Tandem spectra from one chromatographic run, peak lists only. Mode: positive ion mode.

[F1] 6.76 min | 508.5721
128.0005:9 130.0695:9 139.0475:11 217.1129:9 239.1261:9 254.2691:9 256.2429:14 256.2830:7 263.1941:10 270.2951:6 284.3145:9 299.1320:9 365.1234:11 367.4100:9 371.1428:9 381.3144:9 382.3244:9 388.2243:8 409.2137:7 422.2123:8 428.3453:6 438.4974:11 449.2191:8 453.6880:9 479.2887:7 505.3907:9 506.5700:9 508.5744:100

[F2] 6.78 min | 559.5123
107.0205:13 108.0177:13 109.0286:12 111.0100:11 119.0600:17 177.0292:13 193.0610:9 223.0468:11 225.0498:10 235.0300:14 263.1035:10 266.9842:9 269.9778:10 282.2664:11 283.2961:9 286.9888:13 289.9873:9 301.0449:12 302.0369:12 342.2412:9 357.0656:11 362.0828:11 362.3628:9 513.4936:9 531.2719:9 557.1756:12 557.5698:9 559.5120:100

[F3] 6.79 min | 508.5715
121.0754:6 137.0965:7 233.1046:5 254.2657:5 256.2464:5 256.2891:4 257.2512:5 258.2630:6 268.2810:5 270.2556:7 270.3027:5 282.2931:4 283.1689:6 286.2887:5 286.7935:6 302.9636:4 310.3299:5 312.9973:6 359.2060:6 381.3179:5 433.4205:4 446.0515:6 452.5027:5 465.5310:5 491.3004:5 494.7036:5 506.5231:7 508.5745:100

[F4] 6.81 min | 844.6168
133.0569:4 143.0641:5 146.9518:8 179.0905:4 183.9415:5 184.0506:100 184.0926:5 199.0404:4 283.2624:5 305.9675:5 365.2178:5 466.5255:7 610.4882:4 639.5601:8 656.5584:6 663.5747:5 664.5563:4 761.5610:4 772.1303:4 785.5380:9 786.5471:6 787.2115:5 787.5640:25 788.5684:17 788.6132:13 842.6698:6 842.8834:4 844.6163:12

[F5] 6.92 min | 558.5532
115.0500:7 119.0492:7 133.0558:7 149.0353:8 153.1411:8 155.0688:9 174.9850:8 212.2191:7 215.1749:7 247.0454:7 269.2370:8 273.1132:8 277.1925:8 297.2620:7 302.2112:8 303.9715:9 319.0691:7 351.1548:7 359.2778:7 365.3056:8 375.7368:8 405.2099:7 499.0287:8 516.5164:7 517.5244:7 536.0942:8 544.4174:7 558.5571:100

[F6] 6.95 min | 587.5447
108.0302:12 122.0710:10 139.0827:11 189.0900:10 203.0664:9 225.1155:9 233.0503:11 253.0153:10 253.1766:10 274.1131:10 297.2710:8 313.2580:12 321.3818:11 327.2101:8 344.7877:8 360.1603:10 386.3426:8 389.1768:8 398.3405:10 407.2978:14 418.2634:10 428.2426:9 459.3117:10 487.2029:8 530.3795:11 539.5754:9 585.5134:11 587.5454:100

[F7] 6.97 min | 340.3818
91.0163:10 174.0791:10 186.0815:9 205.1344:6 214.0771:8 221.1067:8 228.1116:6 296.1335:11 319.2366:9 321.0756:8 324.3096:11 338.0840:7 340.3828:100

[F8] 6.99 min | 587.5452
113.0263:12 119.0584:14 158.9404:9 172.0126:9 216.0215:8 235.1521:9 259.2257:9 271.0865:8 277.0965:12 283.1891:9 295.0777:12 297.2673:10 307.2489:11 311.2729:12 312.2909:11 336.3203:13 344.2820:13 356.1720:9 359.1610:9 433.4166:11 452.3930:8 465.9560:9 474.3095:9 499.4152:11 502.4630:10 572.3642:8 584.2149:10 587.5443:100

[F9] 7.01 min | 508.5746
85.0642:4 105.9443:4 118.9948:4 121.0665:4 133.0569:5 148.0318:4 160.9139:3 161.0653:4 163.1284:4 184.1465:4 221.0912:3 254.2369:4 254.2654:7 256.2789:3 257.2467:4 257.2892:4 259.0173:4 269.2823:4 270.2966:6 271.0697:4 284.2830:4 285.3406:4 298.1484:3 433.2628:4 464.2361:4 490.4848:3 506.5575:7 508.5738:100

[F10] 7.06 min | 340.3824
113.0707:8 149.0037:6 159.0381:4 160.1005:7 214.0652:6 228.1142:6 240.2248:5 253.1322:5 256.2415:8 257.2737:6 273.1132:6 284.2746:5 296.1377:13 297.1405:6 312.0837:6 324.1209:8 340.3835:100

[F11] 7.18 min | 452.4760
87.0049:9 97.0317:8 115.0222:11 133.0364:10 155.0663:7 200.1810:9 207.0806:9 209.1457:9 219.7632:10 226.1665:8 227.2130:10 228.2162:11 229.2235:9 241.2550:9 254.1485:11 256.1141:8 256.2573:8 257.2480:10 270.3014:9 277.1295:8 333.1848:10 354.3434:8 366.3511:7 407.7630:8 408.3854:10 445.2585:7 449.2820:9 452.4781:100

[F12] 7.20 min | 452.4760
87.0067:7 100.0400:6 124.9058:7 133.0616:7 154.0380:8 162.0207:7 164.0186:7 175.1270:9 178.0730:7 186.1974:6 200.0685:9 200.1867:7 200.2203:8 201.8441:9 214.2309:8 223.0735:8 228.2101:8 255.1160:7 255.8182:9 256.2636:9 270.2589:7 271.2959:8 284.2840:7 324.2818:6 326.3328:7 414.8951:7 436.4720:6 452.4752:100

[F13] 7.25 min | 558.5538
112.0832:23 123.0813:21 133.0349:20 146.9887:20 163.1286:19 175.0875:24 177.0685:81 178.0696:59 205.0827:23 216.9047:23 223.0409:25 241.1376:20 254.2276:23 256.2445:21 264.2560:23 281.1652:21 281.2885:26 282.2663:19 282.2997:26 293.2022:19 296.3218:23 299.2964:27 311.2797:21 362.3704:21 430.2684:24 474.3179:21 497.3335:20 558.5545:100

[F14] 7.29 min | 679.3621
119.0514:10 215.1241:21 223.0309:21 243.1553:8 271.1867:17 279.0977:54 298.1111:9 335.1662:63 336.1757:13 385.1398:8 453.1180:24 495.2618:25 496.2613:9 509.1805:100 510.1841:30 551.3206:29 552.3318:9 565.2482:34 566.2491:24 567.2510:11 607.3915:41 607.4474:8 608.3884:23 621.3091:73 622.3149:15 623.3085:9 643.2908:75 663.4519:17

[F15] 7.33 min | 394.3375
93.0344:10 102.0570:12 106.0304:9 133.0433:12 134.0681:44 135.0719:29 145.0833:21 168.0124:17 172.0908:13 175.1297:12 184.0576:12 186.2002:11 200.1765:11 227.1782:15 228.2102:23 237.0980:11 248.1246:9 282.1762:14 282.2864:16 294.2755:9 309.1544:14 313.3140:11 322.2396:11 324.2568:15 343.1834:13 355.1746:10 378.1877:13 394.3376:100

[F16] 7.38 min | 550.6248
107.0170:11 111.0144:6 121.0297:6 149.0303:10 163.0856:11 167.0450:6 195.0971:8 233.1141:8 256.2863:6 263.1232:6 270.2658:11 270.2946:7 282.2668:12 283.2396:6 297.8918:6 298.3353:8 332.0721:6 360.3944:6 377.1798:6 405.2984:7 410.9128:6 426.1595:6 448.1960:6 480.5039:10 532.5336:6 548.3430:7 548.5767:17 550.6240:100

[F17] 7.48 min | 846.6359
86.0578:10 126.0352:6 138.1534:6 146.9554:18 177.0665:6 181.0840:7 183.0693:6 184.0512:100 185.0518:13 226.9351:12 279.0661:7 280.0733:6 283.0610:7 285.1500:6 348.1255:7 586.3701:7 658.0124:7 663.5605:6 774.5421:6 778.9469:7 785.5334:13 786.5646:6 787.5692:42 788.5656:20 788.6146:14 789.5864:7 790.6288:6 846.6315:22

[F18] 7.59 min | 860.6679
86.0559:16 117.0573:16 126.0307:19 133.0569:16 146.9543:26 177.0930:16 184.0492:100 185.0537:17 186.0557:31 283.0012:16 351.0955:15 468.5563:15 486.2864:15 494.5585:16 520.5866:16 523.5556:16 571.9606:20 605.5406:22 627.5427:16 735.5291:25 736.5367:19 793.4818:17 793.5196:16 794.5966:43 800.5830:15 802.5359:27 856.6153:17 857.5081:20

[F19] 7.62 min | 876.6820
123.0857:5 140.0386:4 146.0694:5 146.9545:6 170.8853:4 184.0512:100 185.0531:12 194.1095:5 194.1427:4 195.1024:4 229.1362:4 231.0603:4 243.8373:5 259.0688:4 423.3851:5 536.5692:41 537.5775:23 538.5742:4 603.5095:5 650.4557:4 809.4711:4 810.5864:14 811.5972:7 814.5800:5 818.6052:7 873.6473:5 874.6794:4 876.6784:8

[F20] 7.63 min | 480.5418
47.9171:4 90.9383:4 114.0602:6 121.0732:4 141.0592:4 155.1529:5 156.9711:4 184.8643:8 217.0277:4 228.2475:4 256.2510:8 261.2942:5 268.2883:4 274.0831:4 277.8745:5 281.1951:5 287.1571:5 307.2347:6 326.3256:4 333.0721:5 337.0824:5 339.6532:5 401.3173:5 427.1031:4 427.6661:4 445.8415:5 478.4859:4 480.5428:100

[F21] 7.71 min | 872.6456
78.9190:12 133.9922:13 139.0474:11 184.0507:100 192.0926:10 249.1465:10 270.9260:10 299.9984:11 313.2619:11 337.0985:23 339.3292:13 384.0362:11 406.9483:11 428.9581:10 492.3823:15 536.5647:13 562.2267:11 606.5556:13 612.2433:11 790.5285:12 801.5383:14 810.6003:34 815.6264:11 817.6414:11 869.6646:10 870.4562:14 870.6204:36 872.6427:14

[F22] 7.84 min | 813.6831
104.0696:5 158.9401:5 179.0053:7 184.0505:100 185.0514:8 204.0587:8 207.9762:11 262.2493:5 274.0787:9 292.0865:15 366.1296:8 422.0438:6 628.7018:5 629.5370:6 629.5794:5 631.5598:11 658.2400:5 731.2676:5 751.5208:5 768.5104:5 769.1278:5 772.1243:5 799.4506:5 810.6038:12 810.6906:6 811.5947:10 811.6669:13 813.6832:10

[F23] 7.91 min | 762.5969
95.0536:10 124.9702:13 136.0462:11 184.0497:100 185.0524:34 343.2755:9 350.8827:8 354.8861:9 420.8772:10 428.8676:8 467.3730:16 472.8427:13 480.0066:11 486.2813:12 516.7015:10 537.9690:10 540.1429:9 551.0595:8 571.7410:8 577.5166:15 599.7597:13 602.6355:11 613.9908:9 638.4299:13 638.6660:15 697.5575:11 726.8671:9 759.6536:12

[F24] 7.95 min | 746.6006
86.0613:6 121.0688:5 129.0688:5 149.9614:5 150.9589:6 158.9452:5 169.1017:5 184.0502:100 185.0551:5 186.2055:5 187.0584:6 257.9850:5 310.1652:7 337.1225:5 338.0978:6 339.2795:7 354.2047:6 360.3220:5 413.9075:5 452.9297:6 541.9877:5 576.5040:5 595.6478:5 605.5414:11 610.3115:5 629.0912:7 670.6204:5 746.6020:16

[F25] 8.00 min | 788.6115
86.0558:9 109.0701:7 113.1002:8 133.9875:9 147.0465:9 151.1251:10 169.0577:8 184.0507:100 185.0556:8 186.0536:8 221.0766:9 265.2296:7 430.8582:7 520.7899:9 524.6987:7 538.7576:8 542.8304:9 556.6782:7 582.7883:8 603.2552:7 603.5379:10 605.5361:28 606.5439:15 635.7051:8 677.7280:8 700.5900:7 736.3680:8 788.6190:14

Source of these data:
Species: Homo sapiens
Mass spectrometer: maXis
Study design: Cross-sectional and some longitudinal sputum samples from adult patients were profiled by untargeted LC-MS/MS to relate sputum metabolome to disease severity and microbiome. Samples were extracted with ethyl acetate/methanol and with ethanol.
Method: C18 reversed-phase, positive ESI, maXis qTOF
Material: mouth rinse
Project: Cross Sectional CF Sputum Samples
MassIVE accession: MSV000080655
